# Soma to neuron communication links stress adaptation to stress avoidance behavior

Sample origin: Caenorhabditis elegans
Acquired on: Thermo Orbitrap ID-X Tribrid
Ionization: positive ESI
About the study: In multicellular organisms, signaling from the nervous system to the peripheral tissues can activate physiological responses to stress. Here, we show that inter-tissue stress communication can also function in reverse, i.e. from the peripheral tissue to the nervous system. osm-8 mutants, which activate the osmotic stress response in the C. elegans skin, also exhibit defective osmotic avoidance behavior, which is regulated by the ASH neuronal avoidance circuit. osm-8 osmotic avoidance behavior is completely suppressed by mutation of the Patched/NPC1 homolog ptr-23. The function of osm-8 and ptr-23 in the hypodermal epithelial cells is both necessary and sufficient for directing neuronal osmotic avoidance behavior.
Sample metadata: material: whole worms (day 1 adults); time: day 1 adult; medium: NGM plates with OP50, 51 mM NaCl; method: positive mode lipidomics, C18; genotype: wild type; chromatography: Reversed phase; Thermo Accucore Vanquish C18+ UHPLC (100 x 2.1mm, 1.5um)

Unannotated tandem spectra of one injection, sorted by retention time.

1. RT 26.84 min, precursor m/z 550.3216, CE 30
59.935(82)
62.096(86)
62.603(75)
86.378(88)
120.545(80)
150.577(83)
224.376(100)

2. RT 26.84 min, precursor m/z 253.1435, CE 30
56.855(64)
61.311(77)
70.547(68)
127.460(66)
253.142(100)

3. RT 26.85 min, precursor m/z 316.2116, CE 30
100.885(76)
101.077(80)
102.092(100)
316.215(97)

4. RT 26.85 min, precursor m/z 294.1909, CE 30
67.729(84)
117.820(100)

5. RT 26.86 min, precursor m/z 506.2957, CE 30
88.112(100)
183.953(57)
203.925(61)
297.716(56)

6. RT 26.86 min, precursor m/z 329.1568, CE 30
90.873(56)
94.110(53)
183.797(67)
310.376(68)
329.157(100)

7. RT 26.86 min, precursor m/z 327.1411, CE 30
75.092(92)
88.111(100)
160.796(89)
239.194(89)

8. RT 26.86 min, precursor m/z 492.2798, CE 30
59.060(90)
88.112(82)
97.064(58)
99.044(100)
144.986(75)
183.081(49)
273.235(63)
477.731(54)

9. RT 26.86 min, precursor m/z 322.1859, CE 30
51.510(99)
51.513(85)
60.920(100)

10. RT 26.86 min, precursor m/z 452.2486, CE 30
63.013(74)
67.822(81)
68.443(97)
131.279(100)

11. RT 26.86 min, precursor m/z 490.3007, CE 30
59.060(73)
88.112(100)
99.044(62)
193.914(38)
256.126(42)

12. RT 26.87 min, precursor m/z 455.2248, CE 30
89.203(100)
124.731(93)
129.850(90)
136.252(85)
141.963(78)
147.279(74)
177.687(85)

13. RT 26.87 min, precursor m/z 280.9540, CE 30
104.992(100)
132.999(22)

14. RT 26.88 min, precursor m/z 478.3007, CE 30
59.060(90)
75.928(49)
78.997(43)
97.065(100)
99.044(77)
113.059(56)
162.869(47)
466.935(50)

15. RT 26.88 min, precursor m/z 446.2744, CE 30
59.060(46)
74.097(45)
88.112(100)
137.095(35)
308.051(36)

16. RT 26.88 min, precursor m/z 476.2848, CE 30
59.060(100)
77.263(56)
126.144(62)
133.520(54)
134.755(58)

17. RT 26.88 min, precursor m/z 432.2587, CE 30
59.060(60)
63.983(34)
88.112(100)
96.920(30)
97.065(50)
130.898(36)
246.008(32)
256.055(34)
310.918(33)

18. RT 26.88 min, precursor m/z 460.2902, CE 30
72.080(48)
88.112(100)
119.086(83)
191.214(51)
244.141(48)
323.836(56)

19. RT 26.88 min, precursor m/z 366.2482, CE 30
50.493(68)
52.465(87)
52.943(79)
84.537(64)
156.477(76)
172.115(76)
343.867(72)
350.539(100)

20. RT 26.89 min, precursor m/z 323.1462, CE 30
101.059(57)
104.124(54)
118.146(55)
323.144(100)

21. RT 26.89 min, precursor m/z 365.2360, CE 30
59.060(100)
67.994(51)
75.993(55)
151.987(59)
164.813(72)
283.751(58)
316.245(71)

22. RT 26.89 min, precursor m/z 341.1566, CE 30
54.274(85)
132.265(94)
165.060(78)
192.586(100)
209.077(80)

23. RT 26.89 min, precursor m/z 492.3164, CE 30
59.060(100)
88.112(80)
115.077(50)
159.525(59)
168.286(55)
182.627(54)

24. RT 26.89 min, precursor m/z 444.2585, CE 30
56.262(59)
88.112(100)
110.037(73)
359.419(73)

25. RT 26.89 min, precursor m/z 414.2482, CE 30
87.398(89)
329.198(76)
334.546(88)
349.962(100)
352.606(86)

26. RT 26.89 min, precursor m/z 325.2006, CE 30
133.927(75)
209.158(100)
234.863(84)
244.117(86)

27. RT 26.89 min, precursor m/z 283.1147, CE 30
50.354(41)
101.355(43)
104.992(100)
245.933(47)
283.114(44)

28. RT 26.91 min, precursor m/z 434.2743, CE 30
85.317(49)
88.112(100)
99.477(54)
268.027(48)
308.910(58)

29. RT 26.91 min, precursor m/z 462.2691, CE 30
69.935(31)
88.112(100)
116.417(34)
319.654(38)

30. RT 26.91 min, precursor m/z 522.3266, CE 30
113.059(97)
123.080(89)
213.106(95)
300.814(86)
337.118(81)
355.992(81)
478.267(100)
